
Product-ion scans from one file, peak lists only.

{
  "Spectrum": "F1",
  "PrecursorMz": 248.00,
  "mz_array": [64.000,105.000,198.000],
  "intensity_array": [47,36,100]
}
